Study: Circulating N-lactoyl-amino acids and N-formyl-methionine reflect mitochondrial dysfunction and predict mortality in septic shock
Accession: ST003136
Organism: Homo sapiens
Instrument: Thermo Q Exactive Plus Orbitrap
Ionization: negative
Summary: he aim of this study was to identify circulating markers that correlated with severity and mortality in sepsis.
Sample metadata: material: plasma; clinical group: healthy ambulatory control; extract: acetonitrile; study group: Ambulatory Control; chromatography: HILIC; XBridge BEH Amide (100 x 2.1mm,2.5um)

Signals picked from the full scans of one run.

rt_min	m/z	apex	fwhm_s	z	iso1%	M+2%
7.15	191.107	3.2e4	33	-	-	-
7.18	190.931	3.0e4	15	-	-	-
7.20	154.062	5.2e5	17	-	-	-
7.20	163.025	1.3e5	139	-	-	-
7.20	295.005	5.3e4	71	-	-	-
7.20	202.120	4.7e4	12	-	-	-
7.20	196.055	2.9e4	50	-	-	-
7.24	155.002	7.3e5	7	-	-	-
7.24	149.045	3.3e4	115	-	-	-
7.26	181.010	5.0e5	28	-	-	-
7.26	82.954	6.5e4	119	-	-	-
7.26	368.059	2.8e4	14	-	-	-
7.28	164.978	3.6e4	76	-	-	-
7.31	286.974	9.4e4	65	-	-	-
7.31	142.996	7.3e4	75	-	-	-
7.33	242.080	4.8e4	18	-	-	-
7.35	154.062	5.9e5	12	-	-	-
7.35	167.021	2.1e5	106	1	6	-
7.35	410.988	6.7e4	59	-	-	-
7.35	352.946	3.6e4	59	-	-	-
7.35	168.043	2.8e4	20	-	-	-
7.37	182.032	3.4e5	105	1	7	-
7.37	91.030	1.8e5	32	-	-	-
7.37	220.945	8.2e4	68	-	-	-
7.37	114.980	6.0e4	297	-	-	-
7.37	302.147	4.0e4	9	-	-	-
7.37	177.040	4.0e4	462	-	-	-
7.37	116.960	3.1e4	182	-	-	-
7.42	492.991	3.0e4	59	-	-	-
7.44	100.986	2.6e5	274	-	-	-
7.44	204.971	1.6e5	68	-	-	-
7.44	116.973	7.6e4	63	-	-	-
7.44	215.033	6.5e4	66	-	-	-
7.44	182.989	5.2e4	70	-	-	-
7.44	450.980	2.9e4	59	-	-	-
7.46	274.141	6.0e4	11	-	-	-
7.46	368.976	5.4e4	59	-	-	-
7.46	139.026	4.4e4	109	-	-	-
7.46	221.053	3.7e4	94	-	-	-
7.46	426.961	3.4e4	56	-	-	-
7.50	665.215	2.3e5	7	1	25	9
7.57	201.136	2.2e5	12	1	8	-
7.57	183.016	7.2e4	103	-	-	-
7.64	101.981	2.9e4	71	-	-	-
7.66	223.020	1.5e5	74	-	-	-
7.66	263.013	1.5e5	68	-	-	-
7.66	344.959	6.4e4	60	-	-	-
7.66	360.990	3.0e4	56	-	-	-
7.68	345.016	1.0e5	65	-	-	-
7.70	246.981	2.8e5	69	1	6	-
7.70	282.958	1.5e5	49	-	-	-
7.70	262.955	1.1e5	65	-	-	-
7.70	364.961	8.6e4	46	-	-	-
7.70	302.948	5.2e4	64	-	-	-
7.70	384.951	3.5e4	55	-	-	-
7.72	328.985	1.3e5	64	1	9	-
7.72	305.023	1.1e5	66	-	-	-
7.72	270.943	4.0e4	60	-	-	-
7.72	141.013	3.8e4	22	-	-	-
7.72	278.987	3.4e4	60	-	-	-
7.83	196.984	4.3e4	77	-	-	-
7.86	143.991	3.4e4	58	-	-	-
7.90	200.986	5.2e4	61	-	-	-
7.90	387.027	4.5e4	64	-	-	-
7.90	200.955	3.8e4	55	-	-	-
7.90	446.965	3.6e4	46	-	-	-
7.92	260.976	1.4e5	47	-	-	-
7.92	298.932	7.2e4	41	-	-	-
7.92	380.935	4.1e4	46	-	-	-
7.97	269.123	3.8e4	9	-	-	-
7.99	187.120	2.2e5	11	-	-	-
8.03	154.062	5.6e5	38	-	-	-
8.03	213.086	9.2e4	11	-	-	-
8.03	397.048	3.1e4	10	-	-	-
8.05	337.111	1.7e5	16	1	14	-
8.05	375.067	8.2e4	16	-	-	-
8.05	419.114	7.1e4	17	-	-	-
8.05	171.075	4.3e4	19	-	-	-
8.05	353.085	3.3e4	15	-	-	-
8.05	216.135	3.1e4	24	-	-	-
8.05	216.060	2.9e4	9	-	-	-
8.07	293.063	2.2e5	17	-	-	-
8.07	277.090	1.9e5	15	1	8	-
8.07	91.030	1.7e5	17	-	-	-
8.07	347.216	1.6e5	10	1	13	-
8.07	305.048	1.2e5	26	-	-	-
8.07	451.201	9.5e4	11	1	17	-
8.07	258.082	9.4e4	14	-	-	-
8.07	327.176	8.5e4	9	-	-	-
8.07	359.093	6.6e4	11	-	-	-
8.07	231.063	5.1e4	16	-	-	-
8.07	489.157	4.8e4	10	-	-	-
8.07	385.172	3.8e4	6	-	-	-
8.07	533.204	3.6e4	10	-	-	-
8.07	311.146	3.5e4	16	-	-	-
8.07	441.096	3.3e4	11	-	-	-
8.07	487.177	3.2e4	14	-	-	-
8.07	565.292	2.9e4	10	-	-	-
8.09	369.198	4.0e5	10	1	13	-
8.09	195.086	3.2e5	14	-	-	-
8.09	271.082	1.3e5	17	-	-	-
8.09	156.078	1.2e5	15	-	-	-
8.09	174.102	1.2e5	14	-	-	-
8.09	521.328	6.2e4	7	-	-	-
8.09	178.060	6.1e4	14	-	-	-
8.09	467.175	4.5e4	10	-	-	-
8.09	127.051	3.8e4	35	-	-	-
8.09	184.995	3.0e4	20	-	-	-
8.09	211.060	3.0e4	10	-	-	-
8.09	193.035	2.9e4	92	-	-	-
8.11	189.125	1.2e5	11	-	-	-
8.11	107.046	1.0e5	86	-	-	-
8.11	197.093	3.5e4	29	-	-	-
8.13	145.092	1.7e5	6	-	-	-
8.13	118.051	9.2e4	89	-	-	-
8.13	145.090	4.9e4	10	-	-	-
8.15	341.192	2.5e5	12	1	13	-
8.15	191.011	4.5e4	28	-	-	-
8.15	361.111	3.9e4	16	-	-	-
8.15	355.208	3.7e4	7	-	-	-
8.15	241.086	3.3e4	15	-	-	-
8.15	132.080	3.3e4	16	-	-	-
8.15	131.077	3.2e4	13	-	-	-
8.17	154.062	6.3e5	19	1	8	-
8.17	136.033	5.9e5	105	-	-	-
8.17	94.981	3.7e5	139	-	-	-
8.17	316.045	2.3e5	26	1	18	-
8.17	313.090	1.3e5	12	-	-	-
8.17	131.035	9.0e4	12	-	-	-
8.17	131.046	8.0e4	26	-	-	-
8.17	333.079	7.2e4	10	-	-	-
8.17	168.078	7.0e4	25	-	-	-
8.17	423.195	6.9e4	12	-	-	-
8.17	104.036	6.5e4	85	-	-	-
8.17	155.046	5.4e4	108	-	-	-
8.17	105.019	5.2e4	120	-	-	-
8.17	327.201	4.4e4	10	-	-	-
8.17	241.117	3.7e4	11	-	-	-
8.19	185.091	2.5e5	16	1	7	-
8.19	313.186	2.2e5	14	1	11	-
8.19	293.176	1.7e5	95	1	28	-
8.19	91.030	1.6e5	14	-	-	-
8.19	325.162	1.6e5	13	1	12	-
8.19	265.057	1.3e5	20	-	-	-
8.19	146.966	1.2e5	75	-	-	-
8.19	230.076	1.2e5	14	-	-	-
8.19	331.182	8.9e4	13	-	-	-
8.19	331.100	5.6e4	14	-	-	-
8.19	309.105	5.4e4	17	-	-	-
8.19	203.057	5.0e4	16	-	-	-
8.19	186.077	4.8e4	25	-	-	-
8.19	349.097	4.0e4	19	-	-	-
8.19	173.094	3.7e4	13	-	-	-
8.19	115.921	3.6e4	19	-	-	-
8.19	398.124	3.4e4	25	-	-	-
8.19	461.151	3.4e4	10	-	-	-
8.19	343.100	3.0e4	12	-	-	-
8.21	227.102	3.1e5	25	1	10	-
8.21	267.094	1.1e5	15	-	-	-
8.21	243.075	4.3e4	14	-	-	-
8.21	397.041	3.9e4	15	-	-	-
8.21	251.042	3.0e4	25	-	-	-
8.23	83.025	5.4e5	230	-	-	-
8.23	145.040	9.1e4	11	-	-	-
8.23	229.081	6.9e4	14	-	-	-
8.23	347.060	5.8e4	20	-	-	-
8.23	299.170	5.8e4	22	-	-	-
8.23	247.166	3.7e4	10	-	-	-
8.23	391.108	2.9e4	17	-	-	-
8.40	91.030	1.6e5	5	-	-	-
8.51	91.030	1.6e5	17	-	-	-
8.53	344.004	5.7e4	13	-	-	-
8.55	173.130	7.0e4	13	-	-	-
8.60	328.985	6.5e4	203	-	-	-
8.60	286.974	4.8e4	161	-	-	-
8.62	278.001	4.5e4	264	-	-	-
8.64	191.011	6.9e4	38	-	-	-
8.66	344.959	3.5e4	199	-	-	-
8.66	411.043	3.1e4	189	-	-	-
8.81	116.929	6.4e5	86	-	-	-
8.81	191.011	8.5e4	22	-	-	-
8.88	508.001	7.0e4	68	-	-	-
8.90	142.051	4.4e4	521	-	-	-
8.92	465.991	4.5e4	69	-	-	-
8.92	191.105	3.8e4	12	-	-	-
8.96	91.030	1.7e5	21	-	-	-
8.96	191.012	1.1e5	35	-	-	-
9.03	191.011	1.1e5	30	-	-	-
9.03	343.973	5.6e4	51	-	-	-
9.05	342.000	4.9e5	58	1	12	-
9.05	463.954	9.0e4	70	1	15	-
9.05	191.027	7.9e4	64	-	-	-
9.05	567.939	3.1e4	62	-	-	-
9.05	710.979	3.0e4	43	-	-	-
9.05	293.998	2.9e4	52	-	-	-
9.07	461.965	5.7e4	64	-	-	-
9.07	112.012	5.4e4	81	-	-	-
9.07	344.013	4.6e4	60	-	-	-
9.07	190.935	4.0e4	13	-	-	-
9.11	300.005	3.5e4	49	-	-	-
9.11	590.004	3.4e4	64	-	-	-
9.11	543.968	3.3e4	69	-	-	-
9.11	278.987	3.2e4	228	-	-	-
9.14	425.998	1.5e5	69	-	-	-
9.14	190.036	1.1e5	97	-	-	-
9.14	485.936	4.8e4	73	-	-	-
9.16	200.986	1.1e5	136	-	-	-
9.16	273.891	4.3e4	59	-	-	-
9.16	205.035	3.3e4	111	-	-	-
9.18	344.017	5.5e4	58	-	-	-
9.20	294.994	1.0e5	55	-	-	-
9.22	190.932	6.6e4	13	-	-	-
9.22	118.952	3.9e4	168	-	-	-
9.22	191.110	3.7e4	10	-	-	-
9.29	91.030	1.7e5	6	-	-	-
9.35	91.030	1.6e5	5	-	-	-
9.44	78.959	4.3e5	354	-	-	-
9.44	191.012	9.0e4	54	-	-	-
9.50	200.955	3.7e4	241	-	-	-
9.61	91.030	1.6e5	17	-	-	-
9.72	191.013	6.2e4	24	-	-	-
9.77	91.030	1.5e5	17	-	-	-
9.83	260.976	1.7e5	275	-	-	-
9.83	190.934	3.0e4	24	-	-	-
9.85	282.958	1.4e5	269	-	-	-
10.05	298.932	8.3e4	263	-	-	-
10.07	191.027	3.6e4	33	-	-	-
10.14	191.029	4.4e4	49	-	-	-
10.20	191.012	4.0e4	34	-	-	-
10.23	118.918	4.0e4	211	-	-	-
10.25	191.011	4.2e4	32	-	-	-
10.47	116.929	6.3e5	59	-	-	-
10.58	345.015	5.1e4	253	-	-	-
10.62	256.950	4.1e4	246	-	-	-
10.62	278.932	4.0e4	242	-	-	-
10.82	247.990	5.6e4	275	-	-	-
10.91	410.988	2.8e4	133	-	-	-
10.93	191.011	3.4e4	17	-	-	-
10.98	122.025	8.0e4	11	-	-	-
11.00	364.961	6.9e4	267	-	-	-
11.09	122.025	8.3e4	12	-	-	-
11.22	380.935	4.1e4	247	-	-	-
11.22	191.108	3.0e4	9	-	-	-
11.31	77.016	4.3e4	479	-	-	-
11.33	178.973	4.2e5	219	-	-	-
11.44	216.929	7.2e4	281	-	-	-
11.44	191.011	5.1e4	44	-	-	-
11.46	305.023	9.8e4	371	1	12	-
11.55	194.947	5.6e4	271	-	-	-
11.68	191.013	6.1e4	44	-	-	-
11.84	83.025	4.3e5	99	-	-	-
11.84	122.025	8.6e4	44	1	9	-
11.92	191.012	5.4e4	22	-	-	-
11.95	387.027	4.4e4	272	-	-	-
11.97	191.011	4.8e4	20	-	-	-
11.97	190.933	3.1e4	34	-	-	-
12.03	90.028	6.6e4	500	-	-	-
12.08	191.029	5.1e4	148	-	-	-
12.54	174.947	2.5e5	314	-	-	-
12.54	191.011	5.6e4	50	-	-	-
12.54	234.914	4.8e4	124	-	-	-
12.54	191.107	4.0e4	9	-	-	-
12.58	246.950	4.0e4	196	-	-	-
12.58	176.936	3.4e4	189	-	-	-
12.63	190.933	3.1e4	9	-	-	-
12.69	191.012	4.6e4	49	-	-	-
12.76	191.108	3.1e4	26	-	-	-
13.29	117.019	7.1e4	30	-	-	-
13.33	143.916	1.9e5	99	-	-	-
13.38	194.899	3.1e4	21	-	-	-
13.38	194.915	2.9e4	29	-	-	-
13.40	191.011	4.3e4	42	-	-	-
13.42	99.926	9.5e4	94	-	-	-
13.42	191.013	4.0e4	22	-	-	-
13.42	274.891	2.8e4	70	-	-	-
13.47	252.924	7.4e4	47	-	-	-
13.58	111.009	3.7e5	29	-	-	-
13.60	165.019	1.4e5	71	1	10	-
13.66	273.891	1.5e5	86	-	-	-
13.69	351.870	3.4e4	54	-	-	-
13.69	176.895	2.8e4	59	-	-	-
13.71	255.881	7.0e4	81	-	-	-
13.73	272.884	7.8e5	77	-	-	-
13.73	196.904	2.1e5	69	-	-	-
13.73	273.883	1.6e5	74	-	-	-
13.73	350.861	1.5e5	66	-	-	-
13.73	270.889	3.9e4	73	-	-	-
13.73	351.859	3.9e4	59	-	-	-
13.73	216.854	3.5e4	49	-	-	-
13.77	274.881	6.8e4	73	-	-	-
13.77	197.903	2.9e4	69	-	-	-
13.79	196.910	6.3e4	73	-	-	-
13.79	284.920	6.0e4	69	-	-	-
13.79	194.915	3.6e4	33	-	-	-
13.79	194.897	3.3e4	9	-	-	-
13.84	172.951	3.3e4	77	-	-	-
13.88	117.929	3.6e5	77	-	-	-
13.88	192.911	2.5e5	74	-	-	-
13.91	194.897	3.6e4	28	-	-	-
13.91	194.899	3.3e4	16	-	-	-
13.97	118.927	9.0e4	75	-	-	-
14.01	234.976	6.2e4	150	-	-	-
14.04	293.945	3.5e4	92	-	-	-
14.08	232.925	6.9e5	194	-	-	-
14.08	232.979	6.4e5	202	-	-	-
14.08	233.924	1.0e5	157	1	13	-
14.08	233.978	6.4e4	165	-	-	-
14.08	132.020	5.7e4	520	-	-	-
14.08	176.843	3.1e4	17	-	-	-
14.10	292.946	1.9e5	190	-	-	-
14.10	90.010	1.3e5	82	-	-	-
14.10	370.869	6.6e4	62	1	26	16
14.10	172.951	4.0e4	54	-	-	-
14.12	293.176	3.7e5	11	1	18	-
14.15	234.922	6.9e4	150	-	-	-
14.15	467.141	5.3e4	9	1	24	-
14.15	141.021	4.2e4	7	-	-	-
14.17	248.973	1.4e5	22	-	-	-
14.17	304.928	1.2e5	91	-	-	-
14.17	199.007	1.1e5	400	-	-	-
14.19	244.961	1.0e5	129	-	-	-
14.19	171.103	3.0e4	521	-	-	-
14.21	265.148	1.1e5	7	-	-	-
14.21	199.170	7.4e4	9	-	-	-
14.21	297.153	4.2e4	5	-	-	-
14.21	279.164	3.3e4	5	-	-	-
14.23	325.184	1.5e5	7	1	24	-
14.23	311.169	1.2e5	7	-	-	-
14.23	227.202	8.9e4	5	-	-	-
14.23	241.218	6.1e4	7	-	-	-
14.23	299.259	3.9e4	5	-	-	-
14.23	297.244	3.3e4	7	-	-	-
14.23	134.036	2.9e4	80	-	-	-
14.26	75.009	2.7e5	524	-	-	-
14.26	87.020	9.7e4	492	-	-	-
14.26	130.041	9.5e4	11	-	-	-
14.26	124.040	7.8e4	518	-	-	-
14.26	339.200	7.2e4	8	1	22	-
14.26	116.025	6.4e4	13	-	-	-
14.26	281.249	5.9e4	7	-	-	-
14.26	144.057	5.9e4	12	-	-	-
14.26	143.071	5.1e4	521	-	-	-
14.26	157.052	4.7e4	13	-	-	-
14.26	269.249	4.3e4	7	-	-	-
14.26	130.061	3.4e4	356	-	-	-
14.26	229.002	3.2e4	96	-	-	-
14.28	91.030	3.5e5	47	-	-	-
14.28	286.912	2.7e5	91	-	-	-
14.28	220.971	1.5e5	30	-	-	-
14.28	118.041	1.3e5	24	-	-	-
14.28	250.982	1.3e5	70	-	-	-
14.28	288.909	1.2e5	101	-	-	-
14.28	352.213	9.3e4	7	1	28	-
14.28	134.047	7.9e4	70	-	-	-
14.28	120.057	7.3e4	18	-	-	-
14.28	222.968	6.4e4	25	-	-	-
14.28	132.057	5.5e4	13	-	-	-
14.28	235.122	5.0e4	8	-	-	-
14.28	364.889	4.5e4	61	-	-	-
14.28	287.912	4.3e4	71	-	-	-
14.28	221.155	3.3e4	9	-	-	-
14.28	156.057	3.2e4	11	-	-	-
14.28	181.052	3.1e4	8	-	-	-
14.28	328.169	3.0e4	5	-	-	-
14.30	122.025	1.0e5	145	-	-	-
14.30	142.041	7.4e4	12	-	-	-
14.30	116.973	6.8e4	20	-	-	-
14.30	252.979	5.0e4	68	-	-	-
14.30	292.192	3.3e4	7	-	-	-
14.32	172.063	2.8e4	13	-	-	-
14.34	167.983	9.3e4	91	-	-	-
14.37	227.005	4.7e5	157	-	-	-
14.37	285.990	6.8e4	59	-	-	-
14.39	391.289	7.7e4	9	1	19	-
14.39	168.981	6.3e4	96	-	-	-
14.41	278.001	4.3e4	72	-	-	-
14.41	328.985	4.0e4	39	-	-	-
14.41	164.012	3.5e4	46	-	-	-
14.43	228.005	4.5e4	101	-	-	-
14.43	257.016	4.1e4	66	-	-	-
14.48	196.984	3.3e4	55	-	-	-
14.50	172.951	4.3e4	70	-	-	-
14.52	116.972	6.2e4	8	-	-	-
14.52	351.012	3.2e4	51	-	-	-
14.54	262.955	6.5e4	42	-	-	-
14.54	130.051	4.0e4	519	-	-	-
14.54	105.047	3.6e4	45	-	-	-
14.54	189.090	3.2e4	17	-	-	-
14.56	246.981	1.3e5	37	-	-	-
14.56	118.918	1.1e5	25	-	-	-
14.56	336.964	4.5e4	59	-	-	-
14.59	313.931	9.5e4	386	-	-	-
14.59	220.945	6.4e4	68	-	-	-
14.61	286.974	3.8e4	30	-	-	-
14.63	216.854	3.0e4	26	-	-	-
14.67	204.971	1.0e5	66	-	-	-
14.67	270.943	3.0e4	21	-	-	-
14.70	248.987	7.1e4	53	-	-	-
14.74	174.955	4.1e5	197	-	-	-
14.74	114.934	1.6e5	39	-	-	-
